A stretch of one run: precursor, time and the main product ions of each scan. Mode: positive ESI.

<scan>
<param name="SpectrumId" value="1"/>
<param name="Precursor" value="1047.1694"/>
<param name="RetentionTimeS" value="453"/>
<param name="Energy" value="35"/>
<mz_values>126.054 138.054 144.065 161.091 178.286 186.076 204.086 217.081 274.091 292.102 997.372 997.485</mz_values>
<intensity_values>22 17 16 15 19 30 46 21 100 35 27 12</intensity_values>
</scan>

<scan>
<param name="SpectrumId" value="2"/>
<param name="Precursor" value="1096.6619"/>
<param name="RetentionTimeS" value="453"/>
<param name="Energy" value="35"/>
<mz_values>161.092 178.284 178.295 189.087 217.081 838.441 1076.398 1076.524 1076.649 1076.777 1085.027 1085.153 1085.274 1085.406 1085.531 1085.656 1094.511 1096.660</mz_values>
<intensity_values>15 12 6 12 16 7 11 6 6 8 9 10 9 21 9 10 7 100</intensity_values>
</scan>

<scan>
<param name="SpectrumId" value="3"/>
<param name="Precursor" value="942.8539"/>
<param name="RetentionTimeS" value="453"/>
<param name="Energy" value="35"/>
<mz_values>126.055 138.055 144.065 161.092 167.033 186.076 189.087 204.086 217.082 274.092 292.103 366.139</mz_values>
<intensity_values>16 14 12 22 10 27 14 40 19 100 31 10</intensity_values>
</scan>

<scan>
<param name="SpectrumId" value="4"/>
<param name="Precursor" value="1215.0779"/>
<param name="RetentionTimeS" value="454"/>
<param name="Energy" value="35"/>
<mz_values>126.055 186.076 204.087 217.082 274.092 275.095 292.103 1097.595 1158.307 1158.437 1178.187 1178.313 1178.440 1178.566 1178.691 1178.817 1178.944 1215.078</mz_values>
<intensity_values>17 17 23 12 100 12 32 21 13 12 13 18 22 23 26 18 17 35</intensity_values>
</scan>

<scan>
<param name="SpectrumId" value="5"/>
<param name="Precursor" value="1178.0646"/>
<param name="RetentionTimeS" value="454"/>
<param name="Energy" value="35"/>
<mz_values>126.055 144.065 178.285 178.294 186.076 204.086 217.081 274.092 292.103 1097.594 1121.542 1121.671 1121.797 1121.920 1122.049 1141.926 1142.180 1142.304</mz_values>
<intensity_values>19 17 38 18 30 40 20 100 35 35 19 34 39 17 35 16 18 14</intensity_values>
</scan>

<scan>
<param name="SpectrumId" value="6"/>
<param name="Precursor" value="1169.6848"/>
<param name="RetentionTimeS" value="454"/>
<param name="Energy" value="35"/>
<mz_values>126.055 138.055 144.065 178.291 186.076 204.086 217.082 274.092 292.103 1026.559 1027.563 1112.663 1112.918 1113.044 1113.170 1113.293 1133.428 1169.687</mz_values>
<intensity_values>25 30 18 41 34 38 23 100 38 37 25 16 45 35 26 26 26 55</intensity_values>
</scan>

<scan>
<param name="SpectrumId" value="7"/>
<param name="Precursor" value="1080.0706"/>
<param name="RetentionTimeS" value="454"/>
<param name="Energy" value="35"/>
<mz_values>126.055 167.034 186.076 197.044 204.087 217.082 274.092 275.096 292.103 1080.069</mz_values>
<intensity_values>14 10 14 10 23 13 100 12 32 19</intensity_values>
</scan>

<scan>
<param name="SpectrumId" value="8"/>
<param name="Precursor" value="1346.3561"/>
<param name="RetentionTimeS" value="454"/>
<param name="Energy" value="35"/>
<mz_values>126.055 138.054 178.287 186.076 204.086 274.092 292.103 1097.595 1281.618 1281.764 1281.910 1282.052 1282.198 1304.914 1305.057 1305.202 1305.350 1346.353</mz_values>
<intensity_values>24 23 38 31 44 100 34 50 22 37 34 45 27 36 49 77 44 76</intensity_values>
</scan>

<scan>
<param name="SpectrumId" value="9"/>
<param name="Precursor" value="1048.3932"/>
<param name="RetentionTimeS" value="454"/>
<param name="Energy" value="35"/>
<mz_values>126.054 138.054 144.065 149.601 149.611 149.621 149.631 161.092 186.076 189.087 204.086 217.081 274.091 288.119 292.102 997.373</mz_values>
<intensity_values>20 17 16 17 24 20 12 11 29 11 46 22 100 13 39 12</intensity_values>
</scan>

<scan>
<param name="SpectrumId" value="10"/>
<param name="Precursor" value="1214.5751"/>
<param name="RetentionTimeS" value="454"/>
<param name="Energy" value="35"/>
<mz_values>126.054 167.033 186.076 204.086 274.092 292.103 1097.601 1098.602 1121.926 1158.314 1158.565 1178.191 1178.316 1178.444 1178.570 1178.698 1178.822 1214.576</mz_values>
<intensity_values>16 12 15 25 100 33 21 12 13 13 14 14 28 41 37 29 17 13</intensity_values>
</scan>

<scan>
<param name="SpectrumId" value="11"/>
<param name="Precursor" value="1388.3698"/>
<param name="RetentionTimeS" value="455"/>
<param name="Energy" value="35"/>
<mz_values>126.055 138.055 144.065 167.034 186.076 204.086 217.082 274.092 292.103 1097.594 1098.596 1346.496 1346.642 1346.783 1346.930 1347.075 1347.219 1388.369</mz_values>
<intensity_values>26 16 16 15 29 33 19 100 30 39 21 19 38 39 44 33 15 70</intensity_values>
</scan>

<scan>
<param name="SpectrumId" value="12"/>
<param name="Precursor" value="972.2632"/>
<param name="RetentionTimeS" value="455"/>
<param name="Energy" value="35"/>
<mz_values>126.055 161.092 167.033 178.292 186.076 204.086 217.082 274.092 275.095 292.103</mz_values>
<intensity_values>12 13 10 17 14 21 9 100 12 34</intensity_values>
</scan>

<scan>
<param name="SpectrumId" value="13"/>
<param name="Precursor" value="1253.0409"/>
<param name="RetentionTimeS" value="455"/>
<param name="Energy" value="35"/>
<mz_values>149.609 149.619 161.091 189.087 217.081 288.119 1097.592 1098.594 1099.596 1229.882 1230.030 1230.456 1240.032 1240.176 1240.317 1240.622 1250.887 1253.039</mz_values>
<intensity_values>7 6 5 8 11 5 21 12 5 4 5 6 6 5 5 7 4 100</intensity_values>
</scan>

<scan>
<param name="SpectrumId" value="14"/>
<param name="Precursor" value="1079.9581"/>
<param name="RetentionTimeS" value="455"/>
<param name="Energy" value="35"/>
<mz_values>126.055 138.054 178.283 178.293 186.076 204.086 217.082 274.092 275.095 292.103 1047.943 1079.956</mz_values>
<intensity_values>14 9 12 17 15 24 13 100 10 31 11 17</intensity_values>
</scan>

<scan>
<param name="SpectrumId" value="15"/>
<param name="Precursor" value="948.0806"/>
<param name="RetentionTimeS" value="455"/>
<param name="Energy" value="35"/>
<mz_values>120.080 129.102 178.290 213.086 314.134 916.643 916.783 933.359 933.497 933.642 941.787 945.219 945.362 945.650 945.794 945.931 946.069 948.079</mz_values>
<intensity_values>3 10 3 3 4 3 5 5 7 5 6 3 7 6 7 3 3 100</intensity_values>
</scan>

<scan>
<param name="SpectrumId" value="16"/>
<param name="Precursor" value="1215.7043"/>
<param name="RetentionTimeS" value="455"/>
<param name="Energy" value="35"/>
<mz_values>121.028 126.055 167.033 178.285 178.295 186.076 197.044 204.086 217.082 274.092 292.103 1097.592 1098.599 1122.045 1158.432 1178.559 1178.690 1178.944</mz_values>
<intensity_values>14 17 11 41 12 15 13 22 13 100 34 12 13 11 13 14 22 18</intensity_values>
</scan>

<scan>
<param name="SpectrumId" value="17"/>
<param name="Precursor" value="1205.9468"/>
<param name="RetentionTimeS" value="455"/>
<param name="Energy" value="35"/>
<mz_values>126.055 138.055 149.619 186.076 204.086 217.082 274.092 292.103 1026.558 1027.560 1149.557 1169.436 1169.558 1169.686 1169.812 1169.935 1170.066 1205.946</mz_values>
<intensity_values>22 19 15 18 36 16 100 34 29 15 18 17 20 42 38 22 18 21</intensity_values>
</scan>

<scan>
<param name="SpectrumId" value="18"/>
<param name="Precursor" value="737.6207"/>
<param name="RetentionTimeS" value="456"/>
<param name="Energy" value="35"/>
<mz_values>120.080 129.102 178.286 187.107 724.283 724.831 726.169 726.280 726.391 726.505 726.611 726.726 735.509 735.620 735.729 735.946 736.063 737.619</mz_values>
<intensity_values>3 4 7 3 2 2 5 4 11 3 2 4 2 5 7 3 3 100</intensity_values>
</scan>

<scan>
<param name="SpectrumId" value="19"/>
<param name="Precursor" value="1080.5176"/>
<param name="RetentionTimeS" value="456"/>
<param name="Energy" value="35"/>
<mz_values>126.054 138.054 161.091 178.289 186.076 197.044 204.086 217.082 274.091 275.094 292.102 1029.940 1030.048 1056.218 1074.977 1078.154</mz_values>
<intensity_values>11 13 10 100 12 10 24 10 95 12 28 10 9 15 17 10</intensity_values>
</scan>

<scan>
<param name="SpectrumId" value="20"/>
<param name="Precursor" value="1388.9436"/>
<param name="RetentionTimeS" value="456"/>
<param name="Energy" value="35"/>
<mz_values>126.054 149.605 149.616 149.626 186.076 204.086 274.091 292.102 1097.591 1305.054 1346.641 1346.786 1346.926 1347.068 1347.217 1347.360 1347.507 1388.949</mz_values>
<intensity_values>26 25 31 23 31 42 100 34 44 25 48 36 24 63 78 27 25 55</intensity_values>
</scan>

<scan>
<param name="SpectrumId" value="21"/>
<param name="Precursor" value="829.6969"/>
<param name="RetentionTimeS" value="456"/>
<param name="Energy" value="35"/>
<mz_values>120.080 129.102 178.290 213.086 816.439 816.816 816.938 817.066 817.189 817.316 820.440 827.192 827.319 827.444 827.570 827.695 827.818 829.695</mz_values>
<intensity_values>2 6 2 2 3 3 8 4 5 4 2 3 5 4 9 6 3 100</intensity_values>
</scan>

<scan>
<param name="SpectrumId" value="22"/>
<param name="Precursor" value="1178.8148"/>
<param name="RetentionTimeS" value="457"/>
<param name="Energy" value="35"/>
<mz_values>126.055 178.287 186.076 204.086 217.082 274.092 292.103 1097.596 1121.670 1121.797 1121.921 1122.047 1122.171 1141.926 1142.050 1142.176 1142.304 1178.814</mz_values>
<intensity_values>22 38 30 38 15 100 34 25 31 19 16 26 19 16 15 17 21 20</intensity_values>
</scan>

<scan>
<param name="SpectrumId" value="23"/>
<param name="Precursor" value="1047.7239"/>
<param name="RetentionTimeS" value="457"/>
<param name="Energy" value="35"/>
<mz_values>126.054 138.055 144.065 149.609 149.619 149.629 161.092 186.076 204.086 217.081 274.092 292.102 366.138 997.265 997.375 997.604 1015.604 1047.726</mz_values>
<intensity_values>23 23 17 22 20 13 20 26 51 15 100 43 18 17 14 13 14 28</intensity_values>
</scan>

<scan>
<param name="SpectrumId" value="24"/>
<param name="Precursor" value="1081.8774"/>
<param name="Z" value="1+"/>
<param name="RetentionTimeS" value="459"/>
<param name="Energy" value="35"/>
<mz_values>84.044 84.081 86.096 92.111 96.045 110.071 120.080 129.102 136.076 138.055 175.011 237.132 382.150 854.469 947.801</mz_values>
<intensity_values>30 53 40 26 27 100 63 40 32 76 29 31 28 48 31</intensity_values>
</scan>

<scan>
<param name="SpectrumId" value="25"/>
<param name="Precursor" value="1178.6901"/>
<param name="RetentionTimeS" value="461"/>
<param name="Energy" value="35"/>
<mz_values>126.055 138.054 149.612 186.076 204.086 217.081 274.092 292.103 366.139 1097.593 1121.668 1121.796 1121.923 1122.047 1122.173 1142.047 1142.185 1178.687</mz_values>
<intensity_values>22 32 18 30 44 17 100 33 17 30 19 23 29 41 19 28 39 39</intensity_values>
</scan>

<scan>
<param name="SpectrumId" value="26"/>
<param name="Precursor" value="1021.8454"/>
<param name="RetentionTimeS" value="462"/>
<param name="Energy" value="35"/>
<mz_values>120.080 136.075 178.288 204.133 223.020 794.403 907.487 993.516 993.633 1013.648 1014.132 1014.334 1014.435 1014.539 1014.638 1014.741 1020.148 1021.840</mz_values>
<intensity_values>8 9 29 8 14 14 9 7 8 8 14 18 32 23 18 8 8 100</intensity_values>
</scan>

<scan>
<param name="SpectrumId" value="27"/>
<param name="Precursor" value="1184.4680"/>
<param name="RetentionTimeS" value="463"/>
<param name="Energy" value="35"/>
<mz_values>120.080 126.054 136.075 138.054 147.076 178.288 186.075 204.086 248.123 274.091 366.139 416.213 417.216 1147.693 1147.821 1148.199 1181.958 1184.462</mz_values>
<intensity_values>27 22 23 32 35 71 32 43 31 49 22 100 23 22 24 33 30 92</intensity_values>
</scan>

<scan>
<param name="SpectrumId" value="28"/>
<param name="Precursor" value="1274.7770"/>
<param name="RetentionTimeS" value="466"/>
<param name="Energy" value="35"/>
<mz_values>129.102 136.076 141.593 141.609 141.625 141.641 178.288 226.119 230.114 354.177 358.172 462.219 469.204 575.303 761.402 874.484 1272.057 1274.774</mz_values>
<intensity_values>10 4 5 5 5 4 4 6 14 4 9 7 4 6 6 5 5 100</intensity_values>
</scan>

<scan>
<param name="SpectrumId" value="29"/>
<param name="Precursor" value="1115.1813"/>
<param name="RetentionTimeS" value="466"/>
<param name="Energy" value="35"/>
<mz_values>120.081 129.102 148.060 230.114 358.172 462.219 575.303 761.404 874.487 875.490 1096.673 1096.800 1096.926 1097.051 1097.176 1115.181</mz_values>
<intensity_values>14 20 24 20 15 30 19 28 28 13 18 17 17 17 13 100</intensity_values>
</scan>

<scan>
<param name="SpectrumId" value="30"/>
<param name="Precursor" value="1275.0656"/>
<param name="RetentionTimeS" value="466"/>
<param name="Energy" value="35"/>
<mz_values>129.102 141.609 141.624 141.640 178.292 226.118 230.113 354.176 358.171 462.219 575.302 761.402 874.484 1253.481 1272.201 1272.492 1272.627 1275.063</mz_values>
<intensity_values>16 10 10 9 15 10 23 8 16 14 10 12 9 11 7 9 7 100</intensity_values>
</scan>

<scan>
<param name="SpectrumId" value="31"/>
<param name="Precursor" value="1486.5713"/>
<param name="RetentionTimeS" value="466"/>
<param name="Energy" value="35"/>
<mz_values>119.081 129.102 165.154 165.173 165.191 165.210 165.228 226.119 230.114 354.177 358.172 462.219 469.204 575.304 598.247 729.288 761.404 1486.569</mz_values>
<intensity_values>4 10 4 5 6 5 4 7 14 5 8 7 5 5 4 4 5 100</intensity_values>
</scan>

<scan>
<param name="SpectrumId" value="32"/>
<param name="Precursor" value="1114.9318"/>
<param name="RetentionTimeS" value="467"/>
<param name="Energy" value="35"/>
<mz_values>120.080 129.102 148.060 178.291 230.113 358.171 462.219 575.302 761.402 874.485 875.489 1096.795 1096.922 1097.050 1113.051 1113.305 1114.927</mz_values>
<intensity_values>27 40 51 69 37 33 66 40 57 67 31 34 35 47 27 30 100</intensity_values>
</scan>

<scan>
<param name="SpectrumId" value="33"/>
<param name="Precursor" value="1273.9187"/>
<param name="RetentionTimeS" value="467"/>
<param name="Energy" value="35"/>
<mz_values>129.102 141.577 141.593 141.608 178.289 226.118 230.113 354.176 358.172 462.219 575.302 761.402 874.485 1253.486 1268.058 1271.918 1272.201 1273.914</mz_values>
<intensity_values>27 19 25 21 51 15 36 13 30 29 19 21 20 12 14 23 13 100</intensity_values>
</scan>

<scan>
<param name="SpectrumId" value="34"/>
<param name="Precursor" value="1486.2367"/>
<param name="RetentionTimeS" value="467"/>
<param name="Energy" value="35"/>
<mz_values>129.102 165.154 165.173 165.191 165.210 165.228 226.119 230.114 354.177 358.172 462.220 469.205 575.305 598.248 729.289 761.406 1484.073 1486.237</mz_values>
<intensity_values>23 9 13 14 14 10 17 34 13 21 17 14 13 10 11 13 12 100</intensity_values>
</scan>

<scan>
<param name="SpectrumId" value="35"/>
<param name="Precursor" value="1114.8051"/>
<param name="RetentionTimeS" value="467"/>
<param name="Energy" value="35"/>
<mz_values>120.080 129.102 148.060 178.283 178.293 230.113 358.171 462.219 575.303 761.403 874.485 1096.798 1096.922 1097.048 1097.177 1112.683 1113.049 1114.802</mz_values>
<intensity_values>32 50 52 88 100 33 30 75 51 70 60 49 36 43 44 29 48 43</intensity_values>
</scan>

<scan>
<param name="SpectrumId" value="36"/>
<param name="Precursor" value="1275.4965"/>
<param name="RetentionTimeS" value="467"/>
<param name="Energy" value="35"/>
<mz_values>129.102 141.656 178.285 226.118 230.113 358.172 462.217 761.401 1242.791 1242.947 1254.058 1268.335 1268.481 1268.636 1272.322 1272.767 1272.913 1275.493</mz_values>
<intensity_values>41 25 57 28 61 23 27 29 23 23 22 23 22 26 34 25 23 100</intensity_values>
</scan>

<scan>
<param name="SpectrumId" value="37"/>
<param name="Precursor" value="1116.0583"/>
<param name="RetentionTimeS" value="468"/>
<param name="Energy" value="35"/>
<mz_values>129.102 148.060 178.288 230.113 358.172 462.219 761.402 807.499 874.485 1097.170 1097.298 1097.426 1113.426 1116.056</mz_values>
<intensity_values>13 14 100 10 10 15 17 14 19 21 17 13 25 22</intensity_values>
</scan>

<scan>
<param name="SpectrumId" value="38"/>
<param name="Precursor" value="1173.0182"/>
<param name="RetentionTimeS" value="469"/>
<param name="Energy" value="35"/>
<mz_values>120.080 129.102 148.060 149.612 149.622 217.081 245.076 376.117 462.218 575.302 761.402 874.483 1151.860 1152.007 1152.147 1170.297 1170.589 1173.007</mz_values>
<intensity_values>16 31 16 20 17 44 85 22 23 19 31 23 22 27 18 17 16 100</intensity_values>
</scan>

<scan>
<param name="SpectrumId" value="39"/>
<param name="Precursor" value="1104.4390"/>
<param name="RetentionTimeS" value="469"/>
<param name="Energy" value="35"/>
<mz_values>120.080 136.075 147.076 178.287 248.123 398.203 416.214 417.216 702.341 1101.684 1101.811 1101.939 1102.066 1102.186 1102.319 1102.440 1104.439</mz_values>
<intensity_values>12 9 10 14 14 7 37 6 7 6 7 14 9 11 8 7 100</intensity_values>
</scan>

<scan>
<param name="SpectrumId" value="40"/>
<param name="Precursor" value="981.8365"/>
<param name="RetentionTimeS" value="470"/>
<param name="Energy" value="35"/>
<mz_values>120.080 136.075 147.076 248.124 416.214 417.217 702.342 979.500 979.614 979.724 979.836 979.949 980.059 980.164 980.282 981.836</mz_values>
<intensity_values>27 27 27 24 70 16 19 22 31 37 43 34 26 16 21 100</intensity_values>
</scan>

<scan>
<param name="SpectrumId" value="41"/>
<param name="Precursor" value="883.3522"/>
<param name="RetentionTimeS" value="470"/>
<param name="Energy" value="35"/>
<mz_values>120.080 129.102 136.075 147.076 178.288 248.124 416.214 702.341 876.786 880.163 880.356 880.873 881.450 881.550 881.653 881.745 881.851 883.347</mz_values>
<intensity_values>72 22 42 32 79 28 66 22 24 29 26 24 23 46 45 63 100 48</intensity_values>
</scan>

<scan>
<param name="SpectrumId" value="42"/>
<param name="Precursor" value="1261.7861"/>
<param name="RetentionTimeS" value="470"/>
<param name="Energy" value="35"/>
<mz_values>120.080 129.102 136.075 140.197 140.213 140.229 147.076 248.124 270.144 398.203 416.214 417.217 457.240 1259.214 1259.494 1259.636 1259.781 1261.788</mz_values>
<intensity_values>4 5 3 4 4 4 3 8 4 5 21 4 3 4 5 4 7 100</intensity_values>
</scan>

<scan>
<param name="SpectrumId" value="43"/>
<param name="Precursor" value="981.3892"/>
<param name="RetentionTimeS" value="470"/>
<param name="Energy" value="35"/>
<mz_values>120.080 136.075 147.076 248.124 416.214 702.341 977.497 977.833 979.389 979.501 979.612 979.723 979.835 981.389</mz_values>
<intensity_values>45 38 32 34 100 28 23 27 31 42 62 63 56 98</intensity_values>
</scan>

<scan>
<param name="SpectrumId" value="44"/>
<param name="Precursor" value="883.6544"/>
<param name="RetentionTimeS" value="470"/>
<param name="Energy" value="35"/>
<mz_values>120.080 129.102 136.075 147.076 178.284 248.124 416.213 879.939 880.051 880.163 880.710 881.195 881.318 881.551 881.749 881.850 881.955 883.657</mz_values>
<intensity_values>74 32 48 36 50 29 62 36 36 28 41 54 52 47 83 62 74 100</intensity_values>
</scan>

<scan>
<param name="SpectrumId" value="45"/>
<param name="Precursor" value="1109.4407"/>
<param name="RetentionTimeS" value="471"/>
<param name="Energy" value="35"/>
<mz_values>120.080 136.075 147.076 248.123 398.203 416.214 417.217 440.214 702.341 1106.682 1106.808 1106.936 1107.063 1107.308 1107.437 1109.439</mz_values>
<intensity_values>17 13 13 20 11 49 11 9 13 11 10 14 17 18 15 100</intensity_values>
</scan>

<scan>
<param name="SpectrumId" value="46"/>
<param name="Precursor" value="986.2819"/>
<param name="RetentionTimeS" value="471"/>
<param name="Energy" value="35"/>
<mz_values>120.080 136.075 147.076 178.288 248.123 416.213 702.340 982.167 982.505 984.054 984.162 984.276 984.389 984.505 984.730 986.276</mz_values>
<intensity_values>32 24 25 71 22 67 15 12 13 28 33 34 41 22 12 100</intensity_values>
</scan>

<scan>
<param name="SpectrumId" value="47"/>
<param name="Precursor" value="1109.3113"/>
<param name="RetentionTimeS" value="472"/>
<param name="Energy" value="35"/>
<mz_values>120.080 136.075 147.076 248.123 398.203 416.213 417.216 1106.688 1106.810 1106.933 1107.184 1107.314 1109.309</mz_values>
<intensity_values>19 19 19 22 11 64 12 11 29 21 27 11 100</intensity_values>
</scan>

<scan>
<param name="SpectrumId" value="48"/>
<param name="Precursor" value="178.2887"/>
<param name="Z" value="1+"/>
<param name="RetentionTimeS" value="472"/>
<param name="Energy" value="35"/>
<mz_values>43.018 55.934 60.037 63.942 68.915 73.028 91.054 92.057 114.971 116.115 132.933</mz_values>
<intensity_values>90 100 29 33 32 27 59 30 32 31 27</intensity_values>
</scan>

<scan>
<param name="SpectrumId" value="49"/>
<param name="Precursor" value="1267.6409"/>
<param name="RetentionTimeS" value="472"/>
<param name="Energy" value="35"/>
<mz_values>120.080 129.102 136.075 140.848 147.076 149.617 248.124 270.144 398.203 416.214 417.217 440.214 1265.211 1265.351 1265.491 1265.631 1265.785 1267.642</mz_values>
<intensity_values>5 4 4 3 4 3 8 4 3 17 4 5 5 4 5 4 3 100</intensity_values>
</scan>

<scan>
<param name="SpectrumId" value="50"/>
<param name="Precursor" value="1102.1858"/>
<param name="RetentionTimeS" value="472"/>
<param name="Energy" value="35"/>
<mz_values>120.080 136.075 147.076 248.124 398.203 416.214 440.214 702.342 1099.681 1099.809 1099.934 1100.061 1100.186 1100.312 1102.186</mz_values>
<intensity_values>19 17 19 24 11 60 12 12 15 21 22 16 12 13 100</intensity_values>
</scan>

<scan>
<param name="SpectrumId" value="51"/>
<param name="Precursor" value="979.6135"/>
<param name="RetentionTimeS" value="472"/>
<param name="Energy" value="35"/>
<mz_values>120.080 136.075 147.076 248.124 416.214 702.342 977.496 977.609 977.722 977.833 977.946 978.056 979.611</mz_values>
<intensity_values>54 41 35 41 100 32 24 49 61 78 61 48 98</intensity_values>
</scan>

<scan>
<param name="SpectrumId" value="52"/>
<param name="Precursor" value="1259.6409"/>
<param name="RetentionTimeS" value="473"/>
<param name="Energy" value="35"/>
<mz_values>120.081 129.102 136.076 139.927 139.943 139.959 139.975 147.076 178.289 248.124 270.145 398.204 416.214 417.217 440.214 1257.210 1257.352 1259.639</mz_values>
<intensity_values>5 6 5 4 4 4 3 5 3 10 5 4 22 4 6 3 3 100</intensity_values>
</scan>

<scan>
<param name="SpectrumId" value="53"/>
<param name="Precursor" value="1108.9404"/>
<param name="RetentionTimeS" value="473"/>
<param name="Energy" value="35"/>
<mz_values>120.080 136.075 147.076 149.598 149.608 149.619 149.628 248.123 416.213 417.216 440.213 702.341 1106.803 1106.934 1107.065 1107.181 1107.308 1108.933</mz_values>
<intensity_values>31 29 32 19 34 35 20 27 88 16 15 22 28 33 28 22 49 100</intensity_values>
</scan>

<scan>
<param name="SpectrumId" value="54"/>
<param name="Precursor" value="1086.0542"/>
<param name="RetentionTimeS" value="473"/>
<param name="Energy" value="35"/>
<mz_values>120.080 129.102 136.075 141.102 169.097 178.285 270.145 288.155 440.214 574.283 1083.678 1083.802 1083.931 1084.057 1084.179 1084.308 1086.054</mz_values>
<intensity_values>29 12 24 11 16 20 13 63 16 14 21 19 27 24 17 26 100</intensity_values>
</scan>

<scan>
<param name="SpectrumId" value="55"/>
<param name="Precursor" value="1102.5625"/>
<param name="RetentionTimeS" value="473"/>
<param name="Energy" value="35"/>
<mz_values>120.080 129.102 136.075 147.076 178.286 248.124 398.203 416.214 417.217 440.214 702.342 1099.683 1099.806 1099.935 1100.062 1100.187 1102.563</mz_values>
<intensity_values>38 17 29 32 42 40 22 100 19 21 25 24 24 46 32 20 80</intensity_values>
</scan>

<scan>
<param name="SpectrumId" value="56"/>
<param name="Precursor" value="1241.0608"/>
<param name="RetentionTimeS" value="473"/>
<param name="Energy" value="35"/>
<mz_values>120.080 129.102 136.075 137.878 137.894 137.910 137.926 137.942 141.102 169.097 178.288 270.145 288.155 440.214 1234.627 1238.629 1238.916 1241.063</mz_values>
<intensity_values>5 4 4 3 4 4 3 3 4 6 3 4 15 5 3 3 3 100</intensity_values>
</scan>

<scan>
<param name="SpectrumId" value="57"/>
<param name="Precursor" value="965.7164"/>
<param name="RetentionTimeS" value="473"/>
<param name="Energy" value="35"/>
<mz_values>120.080 136.075 178.285 270.145 288.155 952.261 952.492 963.380 963.493 963.604 963.716 963.831 964.047 965.718</mz_values>
<intensity_values>56 50 34 22 100 25 22 73 41 55 39 72 23 73</intensity_values>
</scan>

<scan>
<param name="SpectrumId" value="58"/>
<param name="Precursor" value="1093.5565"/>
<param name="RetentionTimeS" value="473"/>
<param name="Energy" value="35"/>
<mz_values>120.080 136.075 149.594 149.604 149.614 149.624 149.633 169.097 288.155 1055.277 1077.844 1078.412 1082.879 1090.104 1090.935 1091.304 1091.430 1093.554</mz_values>
<intensity_values>32 19 17 30 48 32 14 16 70 13 16 14 14 20 14 16 23 100</intensity_values>
</scan>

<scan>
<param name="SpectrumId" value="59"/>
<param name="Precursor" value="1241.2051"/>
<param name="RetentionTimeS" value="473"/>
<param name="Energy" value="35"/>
<mz_values>120.081 129.102 136.075 137.878 137.894 137.910 137.926 137.942 141.102 169.097 178.287 270.145 288.155 440.214 1199.895 1238.631 1239.059 1241.200</mz_values>
<intensity_values>5 4 4 2 4 4 4 3 3 5 7 3 13 6 2 3 4 100</intensity_values>
</scan>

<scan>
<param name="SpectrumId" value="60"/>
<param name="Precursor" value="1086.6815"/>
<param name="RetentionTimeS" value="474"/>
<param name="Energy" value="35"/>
<mz_values>120.080 129.102 136.075 169.097 178.282 178.292 270.145 288.155 440.213 574.282 1083.799 1084.052 1084.177 1084.424 1086.681</mz_values>
<intensity_values>37 21 36 23 17 53 18 100 21 17 36 40 55 24 58</intensity_values>
</scan>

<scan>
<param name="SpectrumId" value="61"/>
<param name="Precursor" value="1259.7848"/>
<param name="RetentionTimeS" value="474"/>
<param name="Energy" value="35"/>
<mz_values>120.080 129.102 130.049 136.075 139.942 139.958 147.076 178.291 248.124 270.144 398.203 416.214 417.216 440.213 1229.128 1256.928 1257.060 1259.783</mz_values>
<intensity_values>6 6 4 4 4 4 5 10 8 4 5 24 6 8 4 4 4 100</intensity_values>
</scan>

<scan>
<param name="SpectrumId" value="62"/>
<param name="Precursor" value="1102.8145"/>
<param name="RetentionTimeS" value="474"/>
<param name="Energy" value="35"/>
<mz_values>120.080 129.102 136.075 147.076 178.289 248.124 416.213 417.216 440.213 702.341 1095.420 1099.803 1099.932 1100.311 1102.806</mz_values>
<intensity_values>36 23 27 34 85 38 100 21 19 21 16 19 30 20 30</intensity_values>
</scan>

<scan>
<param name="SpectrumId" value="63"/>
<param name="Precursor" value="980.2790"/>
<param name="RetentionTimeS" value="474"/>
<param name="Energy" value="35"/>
<mz_values>120.080 136.075 147.076 149.611 149.621 248.123 398.202 416.213 417.216 702.340 977.605 977.719 977.831 977.939 978.049 978.165 978.508 980.279</mz_values>
<intensity_values>53 43 41 36 28 40 24 100 22 44 28 68 54 51 37 35 22 31</intensity_values>
</scan>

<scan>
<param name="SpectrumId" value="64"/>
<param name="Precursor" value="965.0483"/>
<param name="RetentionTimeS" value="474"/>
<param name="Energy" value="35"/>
<mz_values>120.080 136.075 169.097 178.288 270.144 288.155 440.214 574.281 952.373 963.378 963.489</mz_values>
<intensity_values>55 40 20 84 24 100 21 31 22 48 51</intensity_values>
</scan>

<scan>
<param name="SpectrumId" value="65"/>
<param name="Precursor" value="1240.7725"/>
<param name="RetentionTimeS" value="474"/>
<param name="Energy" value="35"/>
<mz_values>120.080 129.102 136.075 137.878 137.894 137.910 137.926 169.097 178.289 270.144 288.155 440.213 1229.293 1236.911 1238.225 1238.624 1238.770 1240.771</mz_values>
<intensity_values>10 7 8 6 8 9 7 9 24 7 28 11 6 6 5 8 5 100</intensity_values>
</scan>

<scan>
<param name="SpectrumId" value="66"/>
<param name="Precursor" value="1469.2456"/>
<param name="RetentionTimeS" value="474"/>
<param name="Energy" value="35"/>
<mz_values>120.080 129.102 136.075 147.076 163.229 163.247 163.266 163.284 178.293 248.124 270.144 398.203 416.214 417.216 422.202 440.214 1466.577 1469.243</mz_values>
<intensity_values>4 7 3 4 4 5 5 3 5 8 5 5 24 4 3 9 3 100</intensity_values>
</scan>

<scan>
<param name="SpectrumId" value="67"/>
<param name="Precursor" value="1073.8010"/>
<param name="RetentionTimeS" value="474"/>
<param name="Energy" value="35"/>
<mz_values>120.080 129.102 136.075 178.286 187.108 473.236 1050.165 1050.292 1053.400 1071.047 1071.178 1071.426 1071.552 1071.802 1073.802</mz_values>
<intensity_values>22 9 18 20 100 9 11 12 11 9 19 17 10 11 79</intensity_values>
</scan>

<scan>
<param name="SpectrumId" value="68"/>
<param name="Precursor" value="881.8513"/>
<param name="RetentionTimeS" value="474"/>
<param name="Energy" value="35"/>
<mz_values>120.080 136.075 149.599 149.610 149.620 149.630 416.213 855.738 870.155 872.323 878.248 879.849 879.949 880.049 880.148 880.246 880.348 881.848</mz_values>
<intensity_values>53 37 36 54 50 30 74 28 28 38 31 33 46 33 61 62 53 100</intensity_values>
</scan>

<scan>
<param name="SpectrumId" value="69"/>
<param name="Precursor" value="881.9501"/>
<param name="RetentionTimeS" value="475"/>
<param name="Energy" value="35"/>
<mz_values>120.080 136.075 178.283 178.293 248.123 398.202 416.213 875.003 878.351 878.441 879.676 879.846 879.948 880.046 880.146 880.245 880.349 881.948</mz_values>
<intensity_values>52 33 75 100 25 20 50 25 32 27 24 23 35 49 43 54 50 94</intensity_values>
</scan>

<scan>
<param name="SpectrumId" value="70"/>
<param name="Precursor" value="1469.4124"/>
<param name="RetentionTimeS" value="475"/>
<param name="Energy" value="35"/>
<mz_values>120.080 129.102 136.075 163.247 163.266 163.285 169.097 178.284 248.124 270.144 398.203 416.214 417.217 422.203 440.213 1466.579 1466.749 1469.413</mz_values>
<intensity_values>4 7 4 5 4 4 4 5 10 6 5 25 6 5 10 4 4 100</intensity_values>
</scan>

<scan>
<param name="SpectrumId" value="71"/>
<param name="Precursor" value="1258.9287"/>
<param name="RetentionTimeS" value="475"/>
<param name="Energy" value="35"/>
<mz_values>120.080 129.102 136.075 139.911 139.926 139.942 147.076 149.602 149.612 149.622 248.123 270.144 416.213 417.215 440.212 1256.922 1257.209 1258.920</mz_values>
<intensity_values>18 23 15 16 21 20 15 21 32 27 37 14 90 15 27 21 15 100</intensity_values>
</scan>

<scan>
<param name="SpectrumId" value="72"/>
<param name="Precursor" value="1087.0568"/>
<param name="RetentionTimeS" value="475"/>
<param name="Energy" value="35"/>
<mz_values>120.080 129.102 136.075 178.290 288.155 440.213 1048.264 1053.828 1053.965 1082.172 1083.924 1084.179 1084.295 1084.429 1084.806</mz_values>
<intensity_values>28 13 17 100 44 18 18 14 13 17 17 20 13 37 13</intensity_values>
</scan>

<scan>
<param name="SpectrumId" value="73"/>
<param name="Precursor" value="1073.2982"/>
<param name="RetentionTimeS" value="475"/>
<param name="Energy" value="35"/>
<mz_values>120.080 136.075 178.288 187.108 440.214 1063.410 1067.926 1071.045 1071.181 1071.288 1071.414 1071.553 1073.300</mz_values>
<intensity_values>31 24 45 100 15 10 10 15 15 12 11 19 89</intensity_values>
</scan>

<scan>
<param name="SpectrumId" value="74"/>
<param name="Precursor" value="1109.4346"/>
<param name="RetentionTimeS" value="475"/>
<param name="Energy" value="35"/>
<mz_values>120.080 129.102 136.075 178.292 288.155 416.213 440.213 1083.434 1090.972 1105.055 1106.802 1107.052 1107.181 1107.304 1107.419 1107.559 1107.682 1109.432</mz_values>
<intensity_values>13 7 11 8 17 12 7 8 7 7 8 12 22 10 7 9 12 100</intensity_values>
</scan>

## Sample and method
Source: Homo sapiens
Mass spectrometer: Thermo Orbitrap Fusion Lumos Tribrid
Material: bone marrow serum
Method: reversed-phase positive
Time: day 28 after CAR T infusion
Clinical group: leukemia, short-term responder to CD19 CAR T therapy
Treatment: CD19 CAR T cell therapy
This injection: sample source: Bone marrow serum
Dataset: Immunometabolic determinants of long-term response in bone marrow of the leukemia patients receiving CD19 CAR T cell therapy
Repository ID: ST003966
